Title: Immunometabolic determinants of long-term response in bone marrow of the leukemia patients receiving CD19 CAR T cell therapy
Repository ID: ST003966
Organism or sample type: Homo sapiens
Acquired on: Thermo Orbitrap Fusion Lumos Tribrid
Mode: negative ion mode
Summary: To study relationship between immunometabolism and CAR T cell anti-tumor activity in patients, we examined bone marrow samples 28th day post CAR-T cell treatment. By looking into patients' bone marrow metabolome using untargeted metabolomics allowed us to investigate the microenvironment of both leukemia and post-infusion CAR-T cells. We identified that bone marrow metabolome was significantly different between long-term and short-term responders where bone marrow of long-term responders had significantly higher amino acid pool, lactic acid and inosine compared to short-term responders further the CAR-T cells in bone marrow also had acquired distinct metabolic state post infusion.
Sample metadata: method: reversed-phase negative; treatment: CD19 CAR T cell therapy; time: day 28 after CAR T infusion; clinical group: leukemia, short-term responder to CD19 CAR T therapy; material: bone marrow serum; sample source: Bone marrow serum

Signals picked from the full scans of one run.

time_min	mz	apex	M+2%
13.12	391.8720	4.8e5	-
13.12	762.5084	3.7e5	-
13.12	390.8732	3.5e5	-
13.12	538.8054	3.2e5	-
13.12	137.8924	3.2e5	-
13.12	183.8979	3.1e5	-
13.12	242.9435	2.7e5	-
13.12	152.9968	2.5e5	-
13.12	336.8034	2.4e5	-
13.12	1138.5880	2.2e5	-
13.12	388.8421	2.1e5	-
13.12	731.1642	2.1e5	-
13.12	621.3057	2.0e5	-
13.12	921.1434	2.0e5	-
13.12	214.9937	2.0e5	-
13.13	642.2569	5.4e5	-
13.13	691.2626	5.3e5	-
13.13	772.2145	4.8e5	-
13.13	337.8614	3.4e5	-
13.13	229.9160	2.5e5	-
13.13	381.8108	2.5e5	-
13.13	384.8055	2.4e5	-
13.13	371.0145	2.2e5	-
13.13	861.1701	2.1e5	-
13.14	273.0166	2.0e5	-
13.16	343.9948	1.0e6	-
13.16	323.0138	2.7e5	-
13.16	692.2589	2.5e5	-
13.16	319.0019	2.2e5	-
13.16	490.9956	2.0e5	-
13.16	188.9979	2.0e5	-
13.16	333.0179	1.9e5	-
13.17	255.2329	1.1e6	-
13.17	670.2896	9.7e5	-
13.17	748.5694	7.6e5	-
13.17	711.2428	7.0e5	17
13.17	583.2336	5.3e5	-
13.17	856.6062	4.9e5	-
13.17	481.2577	3.6e5	-
13.17	860.1714	3.6e5	-
13.17	324.8706	3.3e5	-
13.17	825.5487	2.9e5	-
13.17	1103.6508	2.9e5	-
13.17	1063.6924	2.4e5	-
13.17	584.3572	2.4e5	-
13.17	582.2355	2.2e5	-
13.17	465.0185	2.1e5	-
13.17	774.5302	2.0e5	-
13.17	331.0016	2.0e5	-
13.17	763.5119	2.0e5	-
13.17	590.3471	1.9e5	-
13.18	710.2439	5.2e5	-
13.18	687.5451	3.1e5	-
13.18	757.2448	2.1e5	-
13.18	654.3121	2.0e5	-
13.18	405.0174	1.9e5	-
13.19	802.5600	1.1e6	-
13.19	800.5450	1.0e6	-
13.19	612.2618	6.2e5	-
13.19	173.0455	4.5e5	-
13.19	245.1030	2.9e5	-
13.19	464.3150	2.9e5	-
13.19	744.5553	2.6e5	-
13.19	238.0775	2.5e5	-
13.19	329.9018	2.2e5	-
13.19	876.5763	2.0e5	-
13.19	135.0825	1.9e5	-
13.20	569.3651	9.4e5	-
13.20	508.3407	7.8e5	-
13.20	681.2594	7.3e5	-
13.20	824.5456	5.6e5	-
13.20	719.5353	3.9e5	-
13.20	189.9316	3.8e5	-
13.20	232.9320	3.5e5	-
13.20	773.5820	3.4e5	-
13.20	738.2763	2.3e5	-
13.20	749.2465	2.2e5	-
13.20	855.6596	2.1e5	-
13.20	770.5709	2.0e5	-
13.21	351.8674	3.7e5	-
13.21	203.9367	2.8e5	-
13.21	767.5429	2.6e5	-
13.21	143.0714	2.1e5	-
13.22	745.5515	1.1e6	-
13.22	362.8754	6.5e5	-
13.22	727.2650	5.2e5	-
13.22	676.3061	3.1e5	-
13.22	323.8730	2.6e5	-
13.22	685.5296	2.4e5	-
13.22	497.0246	2.0e5	-
13.23	564.3308	8.8e5	-
13.23	285.9893	5.7e5	-
13.23	248.0800	4.4e5	-
13.23	178.2980	4.3e5	-
13.23	231.0874	2.8e5	-
13.23	241.0105	2.6e5	-
13.23	682.2617	2.6e5	-
13.23	504.3097	2.5e5	-
13.23	273.1343	2.0e5	-
13.23	894.5476	1.9e5	-
